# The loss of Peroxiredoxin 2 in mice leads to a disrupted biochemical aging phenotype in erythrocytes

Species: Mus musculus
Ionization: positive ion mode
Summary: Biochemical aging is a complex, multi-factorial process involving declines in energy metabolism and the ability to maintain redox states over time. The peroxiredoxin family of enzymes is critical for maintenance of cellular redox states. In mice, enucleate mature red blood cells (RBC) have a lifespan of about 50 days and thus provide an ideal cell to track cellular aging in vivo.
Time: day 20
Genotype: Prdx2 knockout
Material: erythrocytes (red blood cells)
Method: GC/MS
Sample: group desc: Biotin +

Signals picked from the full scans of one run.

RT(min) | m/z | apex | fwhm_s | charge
11.92 | 227.1 | 2.6e5 | 1 | -
11.92 | 314.3 | 2.5e5 | 1 | -
11.92 | 225.1 | 2.4e5 | 1 | -
11.92 | 217.1 | 2.3e5 | 1 | 1
11.92 | 72.3 | 2.0e5 | 2 | -
11.92 | 285.1 | 1.9e5 | 1 | -
11.92 | 296.2 | 1.8e5 | 1 | -
11.92 | 253.1 | 1.7e5 | 1 | -
11.92 | 611.1 | 1.7e5 | 1 | 1
11.92 | 388.2 | 1.6e5 | 1 | -
11.92 | 209.2 | 1.2e5 | 2 | -
11.92 | 385.3 | 1.2e5 | 1 | -
11.92 | 283.2 | 1.2e5 | 1 | 1
11.92 | 210.2 | 1.1e5 | 2 | -
11.92 | 193.0 | 1.1e5 | 1 | -
11.92 | 341.2 | 1.0e5 | 1 | -
11.92 | 269.1 | 9.6e4 | 1 | -
11.92 | 268.0 | 9.3e4 | 1 | -
11.92 | 243.3 | 9.3e4 | 1 | -
11.92 | 267.1 | 8.3e4 | 1 | -
11.92 | 195.1 | 8.3e4 | 1 | -
11.92 | 226.1 | 7.8e4 | 1 | -
11.92 | 191.2 | 7.7e4 | 3 | -
11.92 | 237.0 | 7.1e4 | 1 | -
11.92 | 131.0 | 6.8e4 | 1 | -
11.93 | 77.1 | 1.6e5 | 1 | -
11.93 | 148.1 | 1.1e5 | 2 | -
11.93 | 282.2 | 7.9e4 | 1 | -
11.93 | 129.0 | 7.3e4 | 2 | -
11.93 | 59.1 | 6.8e4 | 1 | -
11.93 | 55.2 | 7.0e4 | 2 | -
11.94 | 93.0 | 8.0e4 | 2 | -
11.94 | 131.9 | 7.4e4 | 1 | -
11.95 | 56.1 | 2.0e5 | 1 | -
11.95 | 57.2 | 1.1e5 | 1 | -
11.95 | 257.4 | 5.7e4 | 1 | -
11.96 | 114.9 | 6.1e4 | 2 | -
11.97 | 72.5 | 1.2e5 | 2 | -
11.97 | 208.4 | 1.0e5 | 3 | -
12.00 | 341.1 | 7.8e4 | 2 | -
12.00 | 429.0 | 7.2e4 | 1 | -
12.01 | 281.1 | 1.6e5 | 3 | 1
12.01 | 204.2 | 1.3e5 | 1 | -
12.01 | 133.1 | 1.2e5 | 1 | -
12.01 | 225.3 | 1.1e5 | 1 | -
12.01 | 317.2 | 1.1e5 | 1 | -
12.01 | 210.3 | 6.9e4 | 2 | -
12.01 | 345.2 | 6.5e4 | 1 | -
12.01 | 355.1 | 5.7e4 | 2 | -
12.01 | 74.1 | 2.1e5 | 1 | -
12.01 | 128.9 | 1.9e5 | 1 | 1
12.01 | 191.2 | 1.7e5 | 1 | -
12.01 | 217.2 | 1.7e5 | 1 | 1
12.01 | 343.2 | 1.2e5 | 1 | -
12.01 | 242.2 | 1.1e5 | 1 | -
12.01 | 369.1 | 8.5e4 | 1 | -
12.01 | 255.1 | 8.0e4 | 1 | -
12.01 | 305.2 | 7.5e4 | 1 | -
12.01 | 57.1 | 6.9e4 | 1 | -
12.01 | 145.3 | 6.6e4 | 1 | -
12.01 | 130.7 | 6.0e4 | 1 | -
12.01 | 190.1 | 5.9e4 | 1 | -
12.01 | 205.2 | 5.9e4 | 1 | -
12.01 | 257.2 | 5.8e4 | 1 | -
12.01 | 208.2 | 1.5e5 | 2 | -
12.01 | 132.7 | 1.4e5 | 1 | -
12.01 | 316.1 | 1.1e5 | 1 | -
12.01 | 314.1 | 8.7e4 | 1 | -
12.01 | 298.3 | 8.2e4 | 2 | -
12.01 | 318.2 | 8.0e4 | 1 | -
12.01 | 270.2 | 7.7e4 | 2 | -
12.01 | 143.3 | 7.2e4 | 2 | -
12.01 | 81.1 | 6.8e4 | 1 | -
12.01 | 432.1 | 6.8e4 | 1 | -
12.01 | 241.2 | 6.0e4 | 2 | -
12.01 | 192.0 | 5.9e4 | 1 | -
12.01 | 71.2 | 5.7e4 | 2 | -
12.02 | 146.3 | 8.2e4 | 3 | -
12.03 | 91.0 | 6.1e4 | 1 | -
12.03 | 94.4 | 9.9e4 | 1 | -
12.03 | 135.2 | 6.2e4 | 1 | -
12.04 | 81.1 | 2.4e5 | 1 | -
12.04 | 79.1 | 1.3e5 | 1 | -
12.04 | 69.2 | 8.3e4 | 2 | -
12.04 | 150.2 | 7.8e4 | 1 | -
12.04 | 337.4 | 7.5e4 | 2 | -
12.04 | 76.0 | 7.3e4 | 3 | -
12.04 | 206.5 | 1.7e5 | 4 | -
12.04 | 68.2 | 1.4e5 | 3 | -
12.04 | 80.1 | 8.9e4 | 1 | -
12.05 | 221.3 | 8.3e4 | 2 | -
12.06 | 97.1 | 1.3e5 | 1 | -
12.06 | 54.2 | 1.2e5 | 2 | -
12.06 | 57.1 | 1.1e5 | 1 | -
12.06 | 84.0 | 7.8e4 | 2 | -
12.06 | 82.1 | 7.0e4 | 3 | -
12.06 | 134.2 | 6.0e4 | 3 | -
12.06 | 58.3 | 6.0e4 | 2 | -
12.06 | 96.1 | 2.5e5 | 1 | -
12.06 | 145.1 | 2.0e5 | 1 | -
12.06 | 67.1 | 2.0e5 | 2 | -
12.06 | 116.2 | 1.9e5 | 2 | -
12.06 | 74.1 | 1.7e5 | 3 | -
12.06 | 72.3 | 1.7e5 | 2 | -
12.06 | 69.1 | 1.6e5 | 2 | -
12.06 | 84.2 | 1.5e5 | 2 | -
12.06 | 98.1 | 1.4e5 | 1 | -
12.06 | 92.9 | 8.3e4 | 2 | -
12.06 | 56.2 | 8.1e4 | 2 | -
12.06 | 222.4 | 8.1e4 | 1 | -
12.06 | 132.0 | 7.5e4 | 1 | -
12.06 | 61.1 | 6.5e4 | 1 | -
12.06 | 109.2 | 6.3e4 | 2 | -
12.06 | 66.2 | 5.7e4 | 2 | -
12.06 | 95.2 | 1.2e5 | 4 | -
12.06 | 83.1 | 9.3e4 | 2 | -
12.06 | 123.2 | 6.0e4 | 2 | -
12.07 | 217.2 | 6.9e4 | 1 | -
12.09 | 206.3 | 7.7e4 | 2 | -
12.10 | 148.0 | 6.1e4 | 1 | -
12.13 | 149.1 | 8.5e4 | 1 | -
12.15 | 131.2 | 2.6e5 | 1 | -
12.15 | 116.3 | 2.5e5 | 2 | -
12.15 | 146.2 | 1.2e5 | 1 | -
12.15 | 70.8 | 8.7e4 | 2 | -
12.15 | 297.3 | 7.2e4 | 2 | -
12.15 | 59.0 | 6.1e4 | 3 | -
12.15 | 69.1 | 2.0e5 | 1 | -
12.15 | 57.1 | 1.9e5 | 1 | -
12.15 | 72.2 | 1.7e5 | 2 | -
12.15 | 115.7 | 1.4e5 | 1 | -
12.15 | 128.4 | 1.4e5 | 2 | -
12.15 | 133.1 | 1.3e5 | 3 | -
12.15 | 206.5 | 1.2e5 | 1 | -
12.15 | 67.0 | 1.1e5 | 1 | -
12.15 | 97.1 | 1.1e5 | 2 | -
12.15 | 95.1 | 9.9e4 | 2 | -
12.15 | 71.7 | 9.9e4 | 3 | -
12.15 | 83.2 | 8.6e4 | 1 | -
12.15 | 201.2 | 8.1e4 | 1 | -
12.15 | 56.1 | 8.1e4 | 1 | -
12.15 | 134.2 | 7.0e4 | 1 | -
12.15 | 98.2 | 6.9e4 | 1 | -
12.15 | 70.1 | 6.9e4 | 2 | -
12.15 | 143.1 | 6.8e4 | 2 | -
12.15 | 298.3 | 6.0e4 | 1 | -
12.16 | 93.1 | 8.9e4 | 1 | -
12.16 | 91.1 | 6.0e4 | 1 | -
12.16 | 209.4 | 5.9e4 | 3 | -
12.16 | 54.4 | 5.8e4 | 2 | -
12.18 | 74.7 | 1.4e5 | 1 | -
12.18 | 191.1 | 7.1e4 | 4 | -
12.20 | 299.2 | 1.3e5 | 2 | -
12.21 | 190.8 | 6.6e4 | 2 | -
12.22 | 148.0 | 7.1e4 | 2 | -
12.22 | 129.1 | 6.9e4 | 2 | -
12.23 | 299.2 | 1.0e5 | 2 | -
12.23 | 221.2 | 7.4e4 | 1 | -
12.25 | 191.1 | 9.6e4 | 1 | -
12.25 | 193.0 | 9.3e4 | 2 | -
12.26 | 209.2 | 1.1e5 | 7 | -
12.26 | 283.2 | 5.7e4 | 3 | -
12.28 | 147.3 | 1.6e5 | 2 | -
12.28 | 55.2 | 6.3e4 | 2 | -
12.28 | 206.3 | 9.8e4 | 3 | -
12.29 | 95.9 | 8.8e4 | 1 | -
12.30 | 221.1 | 6.2e4 | 2 | -
12.31 | 77.0 | 8.2e4 | 3 | -
12.33 | 92.9 | 6.9e4 | 2 | -
12.33 | 148.2 | 7.3e4 | 2 | -
12.34 | 209.1 | 1.2e5 | 2 | -
12.34 | 55.2 | 6.4e4 | 2 | -
12.35 | 280.9 | 7.8e4 | 4 | -
12.35 | 206.4 | 1.5e5 | 2 | -
12.35 | 205.2 | 9.7e4 | 1 | -
12.35 | 217.2 | 9.5e4 | 1 | -
12.35 | 131.2 | 8.2e4 | 2 | -
12.35 | 74.1 | 7.3e4 | 5 | -
12.36 | 129.1 | 9.0e4 | 2 | -
12.36 | 57.1 | 7.6e4 | 1 | -
12.37 | 132.6 | 7.1e4 | 1 | -
12.38 | 299.3 | 1.0e5 | 3 | -
12.38 | 148.9 | 6.0e4 | 1 | -
12.38 | 72.3 | 7.1e4 | 6 | -
12.38 | 281.2 | 1.2e5 | 3 | -
12.40 | 78.0 | 1.7e5 | 2 | -
12.40 | 90.3 | 1.4e5 | 1 | -
12.40 | 65.1 | 1.1e5 | 1 | -
12.40 | 135.5 | 6.6e4 | 2 | -
12.40 | 84.2 | 6.0e4 | 1 | -
12.40 | 81.1 | 6.0e4 | 3 | -
12.41 | 133.4 | 2.6e5 | 2 | -
12.41 | 104.0 | 2.0e5 | 1 | -
12.41 | 71.2 | 2.0e5 | 1 | -
12.41 | 69.1 | 1.6e5 | 1 | -
12.41 | 134.2 | 1.4e5 | 1 | -
12.41 | 77.0 | 1.3e5 | 2 | -
12.41 | 117.0 | 1.3e5 | 2 | -
12.41 | 85.2 | 1.3e5 | 1 | -
12.41 | 78.1 | 1.3e5 | 2 | -
